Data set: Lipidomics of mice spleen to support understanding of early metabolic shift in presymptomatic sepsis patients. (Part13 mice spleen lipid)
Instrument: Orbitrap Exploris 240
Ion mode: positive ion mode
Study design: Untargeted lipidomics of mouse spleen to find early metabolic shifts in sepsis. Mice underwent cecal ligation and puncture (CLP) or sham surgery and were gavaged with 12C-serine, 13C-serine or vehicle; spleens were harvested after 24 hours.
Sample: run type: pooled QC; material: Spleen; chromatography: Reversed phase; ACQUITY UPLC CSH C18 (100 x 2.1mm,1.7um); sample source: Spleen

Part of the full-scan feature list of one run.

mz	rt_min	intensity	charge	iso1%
751.665	13.28	7.8e5	-	-
776.076	13.28	7.8e5	-	-
618.582	13.28	7.7e5	-	-
876.141	13.28	7.7e5	-	-
785.078	13.28	6.4e5	-	-
799.668	13.29	2.6e6	1	58
780.591	13.29	2.2e6	1	51
953.263	13.29	1.9e6	-	-
797.588	13.29	1.3e6	-	-
830.610	13.29	1.2e6	-	-
823.604	13.29	1.2e6	-	-
819.604	13.29	1.2e6	-	-
761.561	13.29	1.1e6	-	-
812.347	13.29	1.0e6	-	-
836.615	13.29	9.3e5	-	-
774.569	13.29	9.0e5	-	-
798.476	13.29	9.0e5	-	-
955.263	13.29	8.8e5	-	-
790.467	13.29	8.4e5	-	-
838.249	13.29	8.2e5	-	-
786.829	13.29	8.2e5	-	-
685.436	13.29	7.7e5	-	-
756.559	13.29	7.7e5	-	-
850.625	13.29	6.3e5	-	-
810.473	13.29	6.3e5	-	-
1296.343	13.30	6.3e6	1	120
1016.265	13.30	1.9e6	-	-
952.261	13.30	1.7e6	-	-
722.529	13.30	1.4e6	-	-
779.243	13.30	1.2e6	3	86
798.589	13.30	1.1e6	-	-
772.459	13.30	1.1e6	-	-
799.594	13.30	9.5e5	-	-
774.456	13.30	8.9e5	-	-
1352.408	13.30	7.5e5	1	116
1011.166	13.30	7.0e5	-	-
759.227	13.30	6.8e5	3	211
765.574	13.30	5.4e5	-	-
779.018	13.30	5.4e5	-	-
1222.325	13.31	4.4e6	1	106
773.654	13.31	2.2e6	1	55
750.556	13.31	1.5e6	-	-
806.600	13.31	1.5e6	-	-
822.602	13.31	1.4e6	-	-
927.689	13.31	1.1e6	-	-
823.229	13.31	1.0e6	-	-
775.571	13.31	8.3e5	-	-
1279.392	13.31	7.5e5	-	-
1151.298	13.31	5.8e5	-	-
939.299	13.31	5.1e5	-	-
1122.220	13.31	4.9e5	-	-
813.685	13.32	2.7e6	1	47
814.597	13.32	1.4e6	-	-
1236.261	13.32	1.4e6	1	98
788.579	13.32	1.1e6	-	-
817.604	13.32	1.1e6	-	-
837.739	13.32	9.9e5	-	-
1149.310	13.32	8.2e5	-	-
1180.192	13.32	7.5e5	1	92
1235.250	13.32	6.5e5	-	-
1201.215	13.32	5.8e5	-	-
808.666	13.33	3.7e6	1	46
830.651	13.33	2.2e6	1	59
772.582	13.33	1.4e6	-	-
780.684	13.33	1.3e6	-	-
846.624	13.33	1.1e6	-	-
1178.195	13.33	8.0e5	-	-
774.014	13.33	7.6e5	-	-
812.225	13.33	7.1e5	-	-
754.670	13.33	7.1e5	-	-
783.911	13.33	6.9e5	-	-
776.015	13.33	6.2e5	-	-
821.047	13.33	5.4e5	-	-
1310.252	13.34	1.0e6	1	117
1256.281	13.34	8.5e5	-	-
776.617	13.34	8.3e5	-	-
783.799	13.34	7.3e5	-	-
791.919	13.34	6.0e5	-	-
825.657	13.34	5.7e5	-	-
982.258	13.36	2.1e6	1	81
1257.187	13.36	1.1e6	1	60
610.540	13.36	1.1e6	-	-
835.617	13.36	7.5e5	-	-
628.195	13.36	5.2e5	-	-
1312.250	13.37	1.3e6	1	80
1254.190	13.37	1.2e6	1	113
857.633	13.37	7.5e5	-	-
964.301	13.38	2.7e6	1	81
936.270	13.38	2.1e6	1	79
950.284	13.38	1.4e6	1	95
644.598	13.38	1.1e6	-	-
605.585	13.38	9.9e5	-	-
824.278	13.38	9.5e5	-	-
985.730	13.38	8.2e5	-	-
775.910	13.38	7.8e5	-	-
1215.148	13.38	4.8e5	-	-
892.298	13.39	5.0e6	1	84
565.567	13.39	2.1e6	1	49
1256.187	13.39	1.7e6	-	-
638.656	13.39	1.5e6	1	57
1159.179	13.39	9.2e5	1	38
843.122	13.39	8.9e5	-	-
777.236	13.39	8.0e5	-	-
1226.247	13.39	6.7e5	-	-
703.214	13.39	4.7e5	-	-
1224.248	13.40	1.6e6	-	-
1222.249	13.40	1.4e6	-	-
1448.361	13.40	7.0e5	1	67
610.625	13.40	4.6e5	-	-
950.909	13.40	4.4e5	-	-
1162.283	13.41	3.8e6	1	100
1065.133	13.41	3.2e6	1	98
1132.275	13.41	2.5e6	1	104
1027.180	13.41	2.4e6	1	94
1045.290	13.41	1.4e6	-	-
802.632	13.41	1.1e6	1	50
1071.218	13.41	1.1e6	-	-
1155.181	13.41	1.1e6	-	-
843.798	13.41	7.8e5	-	-
1167.280	13.41	7.6e5	-	-
1008.746	13.41	6.4e5	-	-
776.237	13.41	6.2e5	-	-
1330.207	13.41	5.9e5	1	72
840.648	13.41	5.0e5	-	-
1050.155	13.42	5.1e6	1	100
1049.152	13.42	3.8e6	-	-
1178.297	13.42	3.0e6	-	-
937.127	13.42	1.8e6	1	80
794.313	13.42	1.6e6	1	65
834.118	13.42	1.0e6	-	-
1032.170	13.42	9.8e5	-	-
1099.215	13.42	8.6e5	-	-
1020.355	13.42	7.1e5	-	-
742.271	13.42	6.0e5	-	-
1043.774	13.42	5.6e5	-	-
1020.759	13.42	5.1e5	-	-
537.535	13.42	4.4e5	-	-
800.267	13.43	1.7e6	1	61
799.668	13.43	1.6e6	-	-
802.573	13.43	1.4e6	1	57
1011.167	13.43	9.9e5	1	53
1070.219	13.43	9.3e5	-	-
1208.275	13.43	8.9e5	-	-
368.425	13.43	7.6e5	-	-
804.488	13.43	5.2e5	-	-
817.193	13.44	2.6e6	-	-
818.194	13.44	2.5e6	1	66
804.591	13.44	2.3e6	1	57
1223.249	13.44	1.5e6	-	-
1148.311	13.44	1.4e6	1	81
953.305	13.44	1.2e6	1	83
709.515	13.44	9.3e5	1	43
872.650	13.44	5.6e5	-	-
1055.384	13.44	4.4e5	-	-
1034.380	13.45	2.2e6	1	89
649.517	13.45	1.0e6	-	-
1280.387	13.45	5.2e5	-	-
1325.304	13.45	4.8e5	-	-
684.203	13.45	4.7e5	-	-
972.295	13.46	1.2e6	1	40
644.562	13.46	1.2e6	-	-
891.212	13.46	1.1e6	-	-
892.213	13.46	1.1e6	1	73
1209.272	13.46	1.0e6	-	-
1211.271	13.46	8.8e5	-	-
1024.360	13.46	8.1e5	1	90
801.161	13.46	7.9e5	-	-
851.271	13.47	2.6e6	1	50
866.663	13.47	2.3e6	1	52
832.293	13.47	7.2e5	1	59
728.265	13.47	6.9e5	-	-
774.637	13.48	3.0e6	1	47
904.333	13.48	7.4e5	1	65
729.267	13.48	5.4e5	-	-
1101.819	13.48	5.2e5	-	-
767.146	13.48	4.7e5	-	-
1010.250	13.50	1.9e6	-	-
1179.295	13.50	1.8e6	1	68
670.577	13.50	1.1e6	-	-
1271.241	13.50	6.6e5	-	-
775.582	13.50	6.4e5	-	-
1282.294	13.50	6.2e5	1	100
1212.269	13.50	5.9e5	-	-
718.611	13.50	4.8e5	-	-
1118.222	13.51	4.2e6	1	111
1176.292	13.51	3.8e6	1	99
1084.344	13.51	3.7e6	1	98
1011.251	13.51	2.3e6	-	-
1141.199	13.51	2.2e6	1	52
877.160	13.51	2.2e6	1	75
1140.209	13.51	2.0e6	-	-
1166.281	13.51	1.6e6	-	-
1174.285	13.51	1.6e6	1	105
951.200	13.51	1.3e6	1	42
985.371	13.51	1.0e6	-	-
1103.194	13.51	9.2e5	-	-
1160.263	13.51	6.7e5	-	-
1117.230	13.51	6.0e5	-	-
814.338	13.51	5.2e5	-	-
1055.312	13.51	5.0e5	-	-
